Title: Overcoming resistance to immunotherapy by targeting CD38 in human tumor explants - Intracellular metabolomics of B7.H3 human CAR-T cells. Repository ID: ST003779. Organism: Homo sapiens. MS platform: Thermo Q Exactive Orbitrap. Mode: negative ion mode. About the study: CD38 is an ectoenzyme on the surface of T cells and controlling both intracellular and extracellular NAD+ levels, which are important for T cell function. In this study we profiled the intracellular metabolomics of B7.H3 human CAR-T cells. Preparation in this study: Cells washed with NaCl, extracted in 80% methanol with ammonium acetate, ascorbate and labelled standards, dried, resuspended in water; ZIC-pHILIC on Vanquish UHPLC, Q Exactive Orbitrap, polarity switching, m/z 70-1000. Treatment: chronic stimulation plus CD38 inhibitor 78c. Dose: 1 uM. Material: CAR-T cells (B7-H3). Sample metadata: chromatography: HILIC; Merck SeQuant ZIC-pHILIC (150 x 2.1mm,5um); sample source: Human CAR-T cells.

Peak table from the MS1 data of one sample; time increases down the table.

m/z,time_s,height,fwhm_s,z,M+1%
301.056,335,1.8e5,69,-,-
144.030,341,2.9e5,97,-,-
163.062,342,1.4e6,8,-,-
157.052,342,1.3e6,8,-,-
134.036,342,1.2e6,8,-,-
175.062,342,1.1e6,8,-,-
136.051,342,1.1e6,8,-,-
147.067,342,1.1e6,8,-,-
173.083,342,1.0e6,8,-,-
120.056,342,9.3e5,8,-,-
189.078,342,7.9e5,8,-,-
162.067,342,7.9e5,8,-,-
186.078,342,7.7e5,8,-,-
130.041,342,7.6e5,8,-,-
200.094,342,7.2e5,8,-,-
198.078,342,7.0e5,8,-,-
150.067,342,7.0e5,8,-,-
119.025,342,6.7e5,8,-,-
187.062,342,6.5e5,8,-,-
202.073,342,6.3e5,8,-,-
146.072,342,5.8e5,9,-,-
121.040,342,5.7e5,9,-,-
172.063,342,5.6e5,8,-,-
216.089,342,5.4e5,8,-,-
179.057,342,5.4e5,8,-,-
161.047,342,5.3e5,8,-,-
214.073,342,5.3e5,8,-,-
177.078,342,5.1e5,8,-,-
228.089,342,5.0e5,11,-,-
173.047,342,4.9e5,8,-,-
144.056,342,4.9e5,8,-,-
201.078,342,4.8e5,8,-,-
160.051,342,4.8e5,8,-,-
105.046,342,4.7e5,8,-,-
185.083,342,4.5e5,8,-,-
149.047,342,4.5e5,8,-,-
164.046,342,4.3e5,9,-,-
225.089,342,4.1e5,8,-,-
146.036,342,4.1e5,8,-,-
133.040,342,4.1e5,8,-,-
158.047,342,4.0e5,8,-,-
184.062,342,3.9e5,11,-,-
218.067,342,3.9e5,58,-,-
166.062,342,3.9e5,8,-,-
174.067,342,3.8e5,8,-,-
210.078,342,3.7e5,8,-,-
125.035,342,3.6e5,9,-,-
135.067,342,3.6e5,11,-,-
190.073,342,3.6e5,8,-,-
193.073,342,3.5e5,7,-,-
230.104,342,3.5e5,9,-,-
212.094,342,3.4e5,8,-,-
243.099,342,3.2e5,11,-,-
255.100,342,3.2e5,8,-,-
138.067,342,3.2e5,8,-,-
191.093,342,3.1e5,11,-,-
150.031,342,3.1e5,9,-,-
178.062,342,3.1e5,8,-,-
226.073,342,3.0e5,11,-,-
203.093,342,3.0e5,11,-,-
191.057,342,3.0e5,11,-,-
152.046,342,3.0e5,9,-,-
188.057,342,3.0e5,8,-,-
217.073,342,2.9e5,5,-,-
199.062,342,2.9e5,9,-,-
151.062,342,2.8e5,9,-,-
241.084,342,2.8e5,8,-,-
232.083,342,2.8e5,7,-,-
176.046,342,2.8e5,8,-,-
161.083,342,2.7e5,6,-,-
183.067,342,2.7e5,11,-,-
164.083,342,2.6e5,11,-,-
205.073,342,2.6e5,9,-,-
180.078,342,2.6e5,7,-,-
174.078,342,2.5e5,14,-,-
149.035,342,2.5e5,8,-,-
203.057,342,2.4e5,9,-,-
253.084,342,2.4e5,13,-,-
215.093,342,2.4e5,14,-,-
242.104,342,2.3e5,9,-,-
244.084,342,2.3e5,8,-,-
127.051,342,2.3e5,8,-,-
204.089,342,2.3e5,5,-,-
108.056,342,2.2e5,12,-,-
165.078,342,2.1e5,11,-,-
239.105,342,2.1e5,7,-,-
134.072,342,2.1e5,11,-,-
138.031,342,2.1e5,6,-,-
267.099,342,2.0e5,9,-,-
213.078,342,2.0e5,9,-,-
237.089,342,2.0e5,9,-,-
294.110,342,1.9e5,12,-,-
172.051,342,1.9e5,13,-,-
237.051,342,1.9e5,8,-,-
169.051,342,1.8e5,20,-,-
257.078,342,1.8e5,28,-,-
240.088,342,1.7e5,9,-,-
197.083,342,1.7e5,11,-,-
294.903,342,1.7e5,38,-,-
216.051,342,1.7e5,76,-,-
